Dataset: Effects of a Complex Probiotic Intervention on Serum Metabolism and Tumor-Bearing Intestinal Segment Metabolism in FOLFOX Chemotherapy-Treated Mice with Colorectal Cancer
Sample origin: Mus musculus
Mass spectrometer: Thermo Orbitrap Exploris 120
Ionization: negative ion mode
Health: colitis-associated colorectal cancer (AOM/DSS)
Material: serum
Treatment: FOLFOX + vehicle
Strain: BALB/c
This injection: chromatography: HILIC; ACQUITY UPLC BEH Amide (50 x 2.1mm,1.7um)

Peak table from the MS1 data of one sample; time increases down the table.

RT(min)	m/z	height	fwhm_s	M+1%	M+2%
1.90	102.038	2.3e5	7	-	-
1.91	1101.649	1.4e6	3	-	-
1.91	606.374	1.4e6	5	-	-
1.91	664.379	1.3e6	4	-	-
1.91	98.024	1.3e6	17	-	-
1.91	176.038	1.1e6	3	-	-
1.91	437.266	8.1e5	2	-	-
1.91	99.045	7.4e5	2	-	-
1.91	680.351	6.7e5	4	-	-
1.91	565.360	6.5e5	4	-	-
1.91	1147.689	4.7e5	3	-	-
1.91	219.174	3.7e5	11	-	-
1.92	101.061	2.0e6	3	-	-
1.92	897.543	1.5e6	3	79	-
1.92	101.172	1.1e6	3	-	-
1.92	610.370	3.7e5	4	-	-
1.93	221.640	1.6e6	3	-	-
1.93	967.549	1.1e6	4	53	-
1.94	674.386	1.5e6	4	30	-
1.94	506.323	1.5e6	5	37	-
1.95	806.494	8.4e5	3	-	-
1.95	284.267	7.7e5	87	-	-
1.95	600.327	7.6e5	4	-	-
1.95	152.022	6.7e5	5	-	-
1.95	544.315	6.2e5	3	-	-
1.95	275.022	5.6e5	3	-	-
1.95	520.245	3.6e5	17	-	-
1.96	670.356	1.8e6	3	-	-
1.96	1009.612	1.4e6	2	56	-
1.96	782.494	1.1e6	2	-	-
1.96	564.329	8.2e5	3	-	-
1.96	1054.656	5.1e5	4	-	-
1.96	155.001	3.4e5	5	-	-
1.97	676.308	1.8e6	3	-	-
1.97	576.329	1.5e6	4	30	-
1.97	1043.605	1.4e6	3	-	-
1.97	256.235	1.4e6	84	-	-
1.97	293.175	1.1e6	21	-	-
1.97	566.345	8.3e5	3	-	-
1.97	119.298	6.3e5	3	-	-
1.97	249.087	5.7e5	3	-	-
1.97	211.108	4.3e5	5	-	-
1.97	433.234	3.9e5	3	-	-
1.97	281.238	2.0e5	9	-	-
1.98	537.328	1.8e6	4	26	-
1.98	95.615	1.3e6	3	-	-
1.98	116.631	1.1e6	3	-	-
1.98	138.587	6.2e5	4	-	-
1.98	116.742	6.1e5	3	-	-
1.98	786.403	4.7e5	3	-	-
1.98	830.494	4.4e5	5	-	-
1.98	1071.658	4.2e5	3	-	-
1.98	219.175	3.6e5	30	-	-
1.98	210.016	2.4e5	3	-	-
1.98	217.061	2.1e5	3	-	-
1.98	114.056	2.0e5	3	-	-
1.99	762.403	1.9e6	4	37	-
1.99	652.317	1.5e6	5	35	-
1.99	831.500	1.4e6	3	54	-
1.99	409.234	1.1e6	4	26	-
1.99	568.393	7.4e5	4	-	-
1.99	632.339	7.1e5	3	-	-
1.99	999.638	6.4e5	3	54	-
1.99	904.564	6.2e5	3	-	-
1.99	1048.663	5.6e5	3	-	-
1.99	73.029	5.4e5	5	-	-
1.99	158.060	4.9e5	17	-	-
1.99	87.045	4.1e5	3	-	-
1.99	244.082	2.8e5	5	-	-
1.99	205.028	2.6e5	4	-	-
1.99	187.096	1.9e5	5	-	-
1.99	88.040	1.7e5	3	-	-
2.01	973.620	2.0e6	3	53	-
2.01	566.381	1.9e6	3	27	-
2.01	119.034	1.7e6	4	-	-
2.01	117.055	1.6e6	3	-	-
2.01	1052.646	1.6e6	5	-	-
2.01	807.499	1.0e6	4	71	-
2.01	498.261	7.4e5	3	-	-
2.01	103.035	6.8e5	22	-	-
2.01	109.040	4.5e5	17	-	-
2.01	106.041	4.2e5	5	-	-
2.01	201.025	4.2e5	6	-	-
2.01	798.380	3.7e5	2	-	-
2.01	277.216	2.0e5	28	-	-
2.01	121.029	1.8e5	3	-	-
2.01	294.178	1.5e5	7	-	-
2.02	810.525	1.7e6	7	46	19
2.02	466.292	1.2e6	3	-	-
2.02	151.061	8.5e5	3	-	-
2.02	494.359	7.9e5	3	-	-
2.02	528.285	7.4e5	3	48	-
2.02	395.099	6.2e5	4	-	-
2.02	543.305	2.8e5	3	-	-
2.02	245.092	2.8e5	5	-	-
2.02	588.259	2.3e5	3	-	-
2.02	816.572	2.0e5	3	-	-
2.02	235.973	1.8e5	7	-	-
2.03	526.313	1.7e6	3	-	-
2.03	947.606	1.1e6	3	-	-
2.03	231.991	8.9e5	3	-	-
2.03	570.338	8.4e5	3	-	-
2.03	582.340	7.4e5	3	-	-
2.03	534.236	5.6e5	3	-	-
2.03	329.169	5.4e5	3	-	-
2.03	92.033	4.5e5	5	-	-
2.03	247.012	4.5e5	3	-	-
2.03	617.272	4.3e5	3	-	-
2.03	275.057	2.9e5	3	-	-
2.03	518.318	2.4e5	3	-	-
2.03	283.067	2.3e5	7	-	-
2.03	411.107	1.9e5	3	-	-
2.03	226.995	1.6e5	4	-	-
2.03	330.068	1.3e5	3	-	-
2.04	466.328	1.5e6	3	27	-
2.04	249.078	1.1e6	3	-	-
2.04	929.558	9.2e5	3	-	-
2.04	516.321	7.9e5	3	-	-
2.04	217.051	6.2e5	3	-	-
2.04	561.254	6.1e5	3	-	-
2.04	543.339	5.9e5	3	-	-
2.04	588.290	5.3e5	3	-	-
2.04	905.561	5.2e5	3	-	-
2.04	146.982	4.0e5	7	-	-
2.04	604.263	3.4e5	3	-	-
2.04	786.525	3.0e5	7	50	-
2.04	223.038	2.9e5	3	-	-
2.04	683.099	1.4e5	15	-	-
2.04	148.979	1.3e5	7	-	-
2.05	612.386	1.9e6	5	34	7
2.05	610.370	6.8e5	5	33	-
2.05	474.261	6.5e5	3	-	-
2.05	277.023	5.1e5	7	-	-
2.05	464.313	3.2e5	3	-	-
2.05	788.540	2.5e5	5	-	-
2.05	838.557	2.4e5	3	-	-
2.05	252.979	2.4e5	6	-	-
2.05	215.041	2.1e5	3	-	-
2.05	219.009	1.7e5	5	-	-
2.05	943.509	1.7e5	3	-	-
2.05	216.055	9.3e4	6	-	-
2.06	307.033	1.8e6	5	10	-
2.06	925.516	1.0e6	3	50	-
2.06	923.502	9.1e5	3	62	-
2.06	291.056	7.3e5	5	26	-
2.06	179.055	6.2e5	5	-	-
2.06	927.533	5.8e5	3	-	-
2.06	313.118	3.7e5	3	-	-
2.06	174.001	3.6e5	7	-	-
2.06	450.260	3.5e5	3	-	-
2.06	791.589	3.4e5	5	58	-
2.06	632.354	3.0e5	4	-	-
2.06	288.985	2.9e5	6	-	-
2.06	119.946	2.7e5	19	-	-
2.06	189.054	2.0e5	3	-	-
2.06	970.524	1.9e5	5	-	-
2.06	846.583	1.7e5	7	65	-
2.06	656.355	1.6e5	5	-	-
2.06	848.596	1.2e5	4	-	-
2.07	197.807	1.4e6	5	-	-
2.07	115.020	1.3e6	6	-	-
2.07	195.810	1.2e6	3	-	-
2.07	901.542	1.0e6	3	52	-
2.07	672.349	8.9e5	3	31	-
2.07	71.013	8.6e5	5	-	-
2.07	199.804	6.2e5	5	-	-
2.07	279.039	5.7e5	3	-	-
2.07	270.974	4.5e5	7	-	-
2.07	448.179	3.4e5	3	-	-
2.07	114.024	2.5e5	5	-	-
2.07	162.956	2.0e5	6	-	-
2.07	201.801	1.8e5	5	-	-
2.07	925.747	1.8e5	4	-	-
2.07	645.313	1.7e5	3	-	-
2.07	263.058	1.4e5	6	-	-
2.07	279.998	1.4e5	4	-	-
2.07	723.495	1.3e5	5	-	-
2.07	419.047	1.3e5	5	-	-
2.07	269.978	1.2e5	5	-	-
2.07	328.235	1.1e5	11	-	-
2.08	438.297	9.9e5	3	-	-
2.08	190.051	7.4e5	6	-	-
2.08	642.338	4.0e5	3	26	-
2.08	397.072	3.0e5	3	-	-
2.08	297.206	1.8e5	4	-	-
2.08	172.018	1.7e5	4	-	-
2.08	269.086	1.4e5	4	-	-
2.08	600.349	1.4e5	4	-	-
2.09	440.191	3.4e5	2	-	-
2.11	618.339	1.1e6	3	36	22
2.11	648.349	9.5e5	5	36	20
2.11	417.117	5.6e5	2	-	-
2.11	330.202	4.0e5	3	-	-
2.11	621.313	2.6e5	3	-	-
2.11	877.541	2.5e5	2	-	-
2.12	295.129	9.2e5	3	-	-
2.12	230.996	9.0e5	3	-	-
2.12	540.271	7.7e5	5	26	-
2.12	171.027	7.2e5	10	-	-
2.12	273.170	4.2e5	4	-	-
